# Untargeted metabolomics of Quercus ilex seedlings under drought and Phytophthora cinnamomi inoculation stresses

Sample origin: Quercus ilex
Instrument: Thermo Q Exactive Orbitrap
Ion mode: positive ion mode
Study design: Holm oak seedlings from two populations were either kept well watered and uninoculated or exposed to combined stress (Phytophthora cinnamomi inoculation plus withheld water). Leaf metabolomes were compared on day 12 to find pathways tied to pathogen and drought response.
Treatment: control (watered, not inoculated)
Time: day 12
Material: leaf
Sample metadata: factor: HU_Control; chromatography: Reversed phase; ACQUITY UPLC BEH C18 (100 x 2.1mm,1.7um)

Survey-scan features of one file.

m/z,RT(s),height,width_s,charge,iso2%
167.070,225,6.1e6,3,1,-
244.154,225,4.2e6,3,1,-
209.081,225,2.0e6,3,1,-
199.096,226,7.5e6,3,1,-
134.996,226,4.1e6,6,-,-
162.055,226,2.4e6,3,-,-
883.206,226,2.2e6,5,1,-
188.093,226,2.0e6,3,1,-
304.139,226,4.3e6,5,1,-
154.086,226,2.6e6,3,1,-
272.196,226,2.3e6,3,1,-
351.104,226,1.6e6,3,1,-
346.149,226,1.5e6,3,1,-
294.178,226,3.2e6,3,1,-
326.121,226,2.0e6,5,1,-
262.201,227,2.2e6,3,1,-
601.131,227,1.5e6,3,1,-
137.059,227,4.6e6,3,1,-
267.156,227,3.4e6,3,1,-
191.143,227,1.7e6,3,1,-
303.122,227,1.4e6,3,1,-
281.149,227,3.6e6,3,1,-
485.128,228,2.7e6,3,1,-
315.070,228,1.5e6,4,1,-
507.110,228,1.0e7,3,1,5
479.173,228,7.1e6,3,1,4
502.155,228,2.3e6,3,1,-
391.157,228,1.9e6,8,-,-
345.115,229,1.7e6,3,1,-
443.152,229,2.8e6,3,1,-
179.034,230,1.4e6,4,-,-
227.091,230,2.6e6,4,1,-
463.157,230,2.5e6,3,1,-
114.091,230,1.8e6,3,-,-
205.122,230,1.6e6,3,1,-
489.193,230,1.6e6,3,1,-
102.970,230,1.6e6,3,-,-
147.044,231,9.4e6,3,1,-
179.070,231,3.3e6,3,1,-
393.078,231,3.0e6,3,1,-
199.057,231,4.6e6,3,1,-
167.070,231,3.9e6,4,1,-
251.089,231,3.3e6,3,1,-
229.107,231,3.1e6,3,1,-
211.096,231,2.6e6,3,1,-
429.209,231,2.1e6,3,1,-
438.102,232,1.4e6,3,1,-
867.212,233,7.6e6,4,1,15
406.110,233,4.9e6,3,1,-
493.167,233,2.3e6,3,-,-
102.970,233,1.6e6,5,-,-
211.130,233,7.0e6,3,1,-
222.076,233,4.5e6,3,1,-
134.996,234,3.9e6,2,-,-
209.081,234,2.5e6,4,1,-
317.102,234,1.3e6,4,1,-
107.085,234,5.6e6,4,1,-
371.167,234,3.6e6,3,1,-
187.133,234,1.3e6,3,-,-
171.138,235,4.1e6,4,1,-
156.102,235,2.7e6,3,1,-
93.070,235,1.3e6,5,-,-
505.225,235,1.3e6,3,1,-
396.259,235,4.7e6,3,1,-
368.227,235,2.7e6,3,1,-
95.085,235,1.7e6,4,-,-
109.101,235,3.4e6,3,1,-
179.034,235,1.8e6,3,-,-
404.112,235,1.4e6,3,1,-
691.165,236,1.4e6,3,1,11
441.136,236,2.4e6,3,1,-
227.164,236,2.0e6,3,1,-
191.143,236,1.7e6,3,1,-
260.185,236,1.5e6,3,1,-
315.071,236,4.7e6,4,1,-
139.112,236,3.1e6,3,1,-
424.253,236,2.6e6,3,1,-
452.285,236,2.3e6,3,1,-
371.206,236,1.9e6,3,1,-
288.217,236,1.7e6,3,1,-
151.111,237,1.7e6,7,1,-
134.996,237,4.0e6,2,-,-
462.233,238,1.6e6,3,1,-
265.143,238,1.2e7,3,1,-
467.188,238,5.2e6,3,1,4
477.100,238,2.5e6,4,1,-
281.147,238,2.3e6,3,1,-
259.165,238,2.0e6,3,1,-
521.183,238,1.8e6,4,1,-
131.070,238,5.0e6,3,1,-
177.075,238,1.5e6,3,-,-
194.102,238,1.5e6,3,-,-
134.996,239,4.0e6,2,-,-
731.160,239,7.1e6,3,1,13
503.209,239,1.5e6,3,1,-
441.081,239,5.1e6,3,1,4
371.131,240,1.6e6,2,-,-
349.089,240,6.2e6,3,1,-
344.134,240,5.3e6,3,1,-
451.122,240,2.0e6,3,1,-
